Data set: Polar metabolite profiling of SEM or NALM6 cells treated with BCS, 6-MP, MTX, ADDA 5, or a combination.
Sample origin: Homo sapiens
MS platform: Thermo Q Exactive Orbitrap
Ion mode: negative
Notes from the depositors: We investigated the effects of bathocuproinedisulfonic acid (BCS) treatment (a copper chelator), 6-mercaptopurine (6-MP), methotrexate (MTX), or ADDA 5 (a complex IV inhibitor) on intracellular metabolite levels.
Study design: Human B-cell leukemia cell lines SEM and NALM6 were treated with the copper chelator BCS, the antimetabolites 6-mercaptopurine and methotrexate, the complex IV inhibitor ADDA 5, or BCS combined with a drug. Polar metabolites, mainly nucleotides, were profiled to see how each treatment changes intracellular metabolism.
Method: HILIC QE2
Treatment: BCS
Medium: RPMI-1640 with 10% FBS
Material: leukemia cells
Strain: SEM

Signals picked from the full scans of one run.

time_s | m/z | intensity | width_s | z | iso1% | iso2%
532 | 339.096 | 2.0e5 | 12 | - | - | -
532 | 354.057 | 1.9e5 | 13 | - | - | -
532 | 155.994 | 1.8e5 | 24 | - | - | -
532 | 165.055 | 1.8e5 | 12 | - | - | -
533 | 163.075 | 5.6e5 | 24 | - | - | -
533 | 438.094 | 4.4e5 | 9 | - | - | -
533 | 377.054 | 4.2e5 | 12 | - | - | -
533 | 229.036 | 3.7e5 | 13 | - | - | -
533 | 428.095 | 3.2e5 | 19 | - | - | -
533 | 121.031 | 3.1e5 | 26 | - | - | -
533 | 380.064 | 3.1e5 | 19 | 1 | 24 | -
533 | 118.016 | 2.4e5 | 29 | - | - | -
533 | 378.067 | 2.3e5 | 15 | - | - | -
533 | 564.952 | 2.2e5 | 18 | - | - | -
533 | 338.062 | 2.2e5 | 18 | - | - | -
533 | 233.031 | 2.1e5 | 18 | - | - | -
534 | 334.078 | 2.5e6 | 16 | 1 | 14 | -
534 | 94.981 | 2.2e6 | 18 | - | - | -
534 | 151.005 | 1.5e6 | 15 | 1 | 8 | -
534 | 247.046 | 1.2e6 | 18 | 1 | 13 | -
534 | 92.047 | 2.8e5 | 10 | - | - | -
534 | 218.031 | 2.5e5 | 29 | - | - | -
534 | 143.109 | 2.3e5 | 25 | - | - | -
534 | 376.058 | 1.8e5 | 7 | - | - | -
534 | 274.972 | 1.7e5 | 18 | - | - | -
534 | 167.000 | 1.7e5 | 12 | - | - | -
536 | 439.090 | 1.6e6 | 9 | 1 | 17 | -
536 | 168.013 | 2.2e6 | 13 | - | - | -
536 | 383.064 | 1.2e6 | 15 | - | - | -
536 | 563.949 | 9.0e5 | 19 | - | - | -
536 | 133.042 | 7.1e5 | 13 | - | - | -
536 | 80.965 | 5.9e5 | 32 | - | - | -
536 | 255.992 | 3.1e5 | 12 | - | - | -
536 | 382.080 | 2.9e5 | 18 | - | - | -
536 | 123.010 | 2.8e5 | 25 | - | - | -
536 | 98.025 | 2.6e5 | 25 | - | - | -
536 | 367.069 | 2.0e5 | 13 | - | - | -
536 | 246.062 | 2.0e5 | 24 | - | - | -
536 | 152.037 | 1.9e5 | 25 | - | - | -
537 | 321.081 | 4.8e5 | 15 | - | - | -
